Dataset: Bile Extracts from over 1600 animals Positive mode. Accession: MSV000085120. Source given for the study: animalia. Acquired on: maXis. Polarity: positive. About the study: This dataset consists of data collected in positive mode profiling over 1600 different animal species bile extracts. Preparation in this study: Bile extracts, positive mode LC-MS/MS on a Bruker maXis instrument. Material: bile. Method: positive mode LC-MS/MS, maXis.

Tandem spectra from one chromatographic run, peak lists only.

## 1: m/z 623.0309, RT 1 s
mz 393.970 intens 0.27, mz 413.977 intens 0.16, mz 415.973 intens 0.15, mz 455.988 intens 0.22, mz 475.992 intens 0.23, mz 477.990 intens 0.44, mz 540.007 intens 1.00, mz 541.006 intens 0.13, mz 558.019 intens 0.37, mz 623.032 intens 0.91

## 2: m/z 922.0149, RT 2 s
mz 301.127 intens 0.04, mz 443.473 intens 0.02, mz 789.983 intens 0.04, mz 790.032 intens 0.03, mz 922.013 intens 1.00

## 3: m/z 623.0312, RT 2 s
mz 393.970 intens 0.24, mz 413.977 intens 0.15, mz 415.973 intens 0.14, mz 455.986 intens 0.19, mz 475.995 intens 0.23, mz 477.989 intens 0.41, mz 540.007 intens 1.00, mz 541.007 intens 0.13, mz 558.018 intens 0.35, mz 623.033 intens 0.90

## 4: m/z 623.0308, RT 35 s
mz 331.954 intens 0.15, mz 393.973 intens 0.30, mz 413.975 intens 0.19, mz 415.962 intens 0.14, mz 455.983 intens 0.20, mz 475.992 intens 0.22, mz 477.988 intens 0.35, mz 540.006 intens 0.86, mz 558.018 intens 0.34, mz 623.036 intens 1.00

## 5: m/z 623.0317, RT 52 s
mz 331.953 intens 0.15, mz 393.972 intens 0.28, mz 413.974 intens 0.15, mz 415.968 intens 0.16, mz 455.988 intens 0.24, mz 475.993 intens 0.24, mz 477.989 intens 0.45, mz 540.007 intens 1.00, mz 558.014 intens 0.37, mz 623.031 intens 0.94

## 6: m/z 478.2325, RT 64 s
mz 136.066 intens 0.18, mz 147.075 intens 0.24, mz 156.056 intens 0.10, mz 187.117 intens 0.08, mz 192.065 intens 0.07, mz 198.087 intens 0.07, mz 207.115 intens 0.17, mz 227.103 intens 0.10, mz 244.131 intens 1.00, mz 245.128 intens 0.13

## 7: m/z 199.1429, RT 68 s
mz 98.036 intens 0.06, mz 100.073 intens 1.00, mz 114.057 intens 0.06, mz 153.061 intens 0.12, mz 154.086 intens 0.13, mz 156.081 intens 0.07, mz 173.073 intens 0.07, mz 179.103 intens 0.06, mz 188.038 intens 0.06, mz 197.126 intens 0.17

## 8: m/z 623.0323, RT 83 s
mz 393.970 intens 0.29, mz 413.975 intens 0.17, mz 415.971 intens 0.17, mz 455.987 intens 0.23, mz 475.993 intens 0.28, mz 477.988 intens 0.42, mz 540.005 intens 0.99, mz 541.006 intens 0.14, mz 558.017 intens 0.34, mz 623.033 intens 1.00

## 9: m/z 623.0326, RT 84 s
mz 393.971 intens 0.23, mz 413.978 intens 0.15, mz 415.973 intens 0.15, mz 455.987 intens 0.20, mz 475.994 intens 0.22, mz 477.990 intens 0.36, mz 540.005 intens 1.00, mz 541.009 intens 0.11, mz 558.019 intens 0.35, mz 623.030 intens 0.92

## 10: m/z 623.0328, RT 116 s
mz 331.953 intens 0.15, mz 393.968 intens 0.23, mz 413.977 intens 0.15, mz 415.970 intens 0.17, mz 455.987 intens 0.23, mz 475.993 intens 0.27, mz 477.990 intens 0.43, mz 540.006 intens 1.00, mz 558.015 intens 0.35, mz 623.030 intens 0.98

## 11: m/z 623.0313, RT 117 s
mz 393.971 intens 0.25, mz 413.976 intens 0.16, mz 415.969 intens 0.15, mz 455.988 intens 0.18, mz 475.992 intens 0.26, mz 477.989 intens 0.46, mz 540.005 intens 1.00, mz 541.013 intens 0.12, mz 558.018 intens 0.38, mz 623.031 intens 0.95

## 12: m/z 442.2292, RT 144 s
mz 167.076 intens 0.10, mz 169.137 intens 0.12, mz 184.082 intens 0.09, mz 195.080 intens 0.09, mz 213.126 intens 0.10, mz 215.138 intens 1.00, mz 216.139 intens 0.24, mz 225.128 intens 0.13, mz 295.128 intens 0.41, mz 296.140 intens 0.10

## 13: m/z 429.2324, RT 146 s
mz 143.117 intens 0.06, mz 169.132 intens 0.08, mz 185.089 intens 0.16, mz 185.164 intens 0.13, mz 201.086 intens 0.15, mz 201.121 intens 0.06, mz 202.083 intens 0.07, mz 213.088 intens 0.06, mz 215.138 intens 1.00, mz 216.141 intens 0.10

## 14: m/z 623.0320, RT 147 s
mz 393.970 intens 0.27, mz 413.977 intens 0.16, mz 415.973 intens 0.13, mz 455.986 intens 0.21, mz 475.996 intens 0.23, mz 477.986 intens 0.40, mz 540.006 intens 1.00, mz 541.008 intens 0.12, mz 558.018 intens 0.33, mz 623.031 intens 0.91

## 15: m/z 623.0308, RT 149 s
mz 393.969 intens 0.24, mz 413.975 intens 0.12, mz 415.971 intens 0.12, mz 455.985 intens 0.18, mz 475.993 intens 0.20, mz 477.989 intens 0.36, mz 540.006 intens 0.97, mz 541.002 intens 0.13, mz 558.017 intens 0.32, mz 623.032 intens 1.00

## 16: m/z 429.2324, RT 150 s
mz 169.098 intens 0.07, mz 185.092 intens 0.17, mz 185.165 intens 0.07, mz 187.108 intens 0.13, mz 215.105 intens 0.15, mz 215.137 intens 1.00, mz 216.143 intens 0.11, mz 218.098 intens 0.07, mz 229.157 intens 0.08, mz 245.113 intens 0.09

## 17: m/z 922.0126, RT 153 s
mz 301.003 intens 0.05, mz 301.073 intens 0.09, mz 301.109 intens 0.03, mz 302.066 intens 0.03, mz 357.214 intens 0.03, mz 359.216 intens 0.03, mz 376.205 intens 0.03, mz 423.173 intens 0.03, mz 790.004 intens 0.05, mz 922.014 intens 1.00

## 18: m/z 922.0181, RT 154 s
mz 129.099 intens 0.03, mz 187.101 intens 0.03, mz 213.155 intens 0.04, mz 279.090 intens 0.03, mz 301.036 intens 0.04, mz 301.072 intens 0.10, mz 385.033 intens 0.03, mz 513.220 intens 0.03, mz 565.924 intens 0.03, mz 922.020 intens 1.00

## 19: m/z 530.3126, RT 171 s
mz 173.090 intens 0.26, mz 185.163 intens 1.00, mz 189.121 intens 0.21, mz 211.111 intens 0.13, mz 213.160 intens 0.52, mz 214.161 intens 0.20, mz 215.136 intens 0.34, mz 229.119 intens 0.22, mz 229.156 intens 0.16, mz 342.187 intens 0.13

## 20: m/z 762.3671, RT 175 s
mz 185.093 intens 0.07, mz 219.139 intens 0.09, mz 245.078 intens 0.06, mz 247.141 intens 0.12, mz 282.144 intens 0.08, mz 419.181 intens 0.19, mz 438.166 intens 0.06, mz 516.114 intens 0.06, mz 516.227 intens 1.00, mz 517.237 intens 0.31

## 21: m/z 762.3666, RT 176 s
mz 185.094 intens 0.10, mz 247.137 intens 0.10, mz 272.116 intens 0.08, mz 282.143 intens 0.10, mz 351.149 intens 0.07, mz 419.181 intens 0.18, mz 516.144 intens 0.11, mz 516.228 intens 1.00, mz 517.237 intens 0.34, mz 518.247 intens 0.07

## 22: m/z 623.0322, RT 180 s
mz 393.970 intens 0.19, mz 413.973 intens 0.12, mz 415.976 intens 0.12, mz 455.988 intens 0.20, mz 475.994 intens 0.20, mz 477.988 intens 0.37, mz 540.004 intens 1.00, mz 541.011 intens 0.12, mz 558.016 intens 0.38, mz 623.032 intens 0.93

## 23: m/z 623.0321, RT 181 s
mz 393.970 intens 0.24, mz 413.979 intens 0.18, mz 415.973 intens 0.13, mz 455.987 intens 0.25, mz 475.995 intens 0.28, mz 477.989 intens 0.38, mz 540.006 intens 1.00, mz 541.011 intens 0.14, mz 558.014 intens 0.39, mz 623.031 intens 0.96

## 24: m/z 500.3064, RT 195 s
mz 187.107 intens 1.00, mz 187.141 intens 0.08, mz 188.111 intens 0.09, mz 197.128 intens 0.33, mz 215.136 intens 0.11, mz 286.177 intens 0.05, mz 296.196 intens 0.05

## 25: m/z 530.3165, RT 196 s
mz 118.084 intens 0.13, mz 173.092 intens 0.20, mz 183.076 intens 0.12, mz 185.164 intens 1.00, mz 189.123 intens 0.14, mz 201.088 intens 0.25, mz 213.159 intens 0.63, mz 229.115 intens 0.13, mz 300.156 intens 0.15, mz 342.191 intens 0.13

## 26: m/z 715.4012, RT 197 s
mz 105.066 intens 0.13, mz 187.108 intens 0.55, mz 197.126 intens 0.15, mz 216.097 intens 1.00, mz 217.102 intens 0.13, mz 329.183 intens 0.22, mz 412.220 intens 0.83, mz 413.216 intens 0.16, mz 430.225 intens 0.17, mz 511.287 intens 0.28

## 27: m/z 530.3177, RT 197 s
mz 118.084 intens 0.18, mz 155.081 intens 0.17, mz 173.090 intens 0.29, mz 185.163 intens 1.00, mz 189.123 intens 0.20, mz 201.087 intens 0.21, mz 213.159 intens 0.71, mz 229.115 intens 0.14, mz 300.158 intens 0.15, mz 342.200 intens 0.15

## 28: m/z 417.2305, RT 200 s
mz 120.078 intens 0.10, mz 157.093 intens 0.11, mz 159.112 intens 0.18, mz 183.108 intens 0.11, mz 183.150 intens 0.14, mz 187.111 intens 0.12, mz 201.122 intens 1.00, mz 202.125 intens 0.14, mz 229.120 intens 0.20, mz 372.189 intens 0.11

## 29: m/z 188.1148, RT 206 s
mz 105.070 intens 0.29, mz 117.096 intens 0.26, mz 130.086 intens 0.64, mz 141.067 intens 0.30, mz 146.090 intens 0.36, mz 147.114 intens 0.32, mz 159.079 intens 0.34, mz 166.085 intens 0.31, mz 183.146 intens 1.00, mz 186.102 intens 0.40

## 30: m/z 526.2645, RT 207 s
mz 115.082 intens 0.27, mz 120.080 intens 0.14, mz 169.134 intens 0.11, mz 215.101 intens 0.12, mz 215.139 intens 0.23, mz 229.153 intens 0.12, mz 237.120 intens 1.00, mz 238.123 intens 0.13, mz 262.156 intens 0.13, mz 265.118 intens 0.16
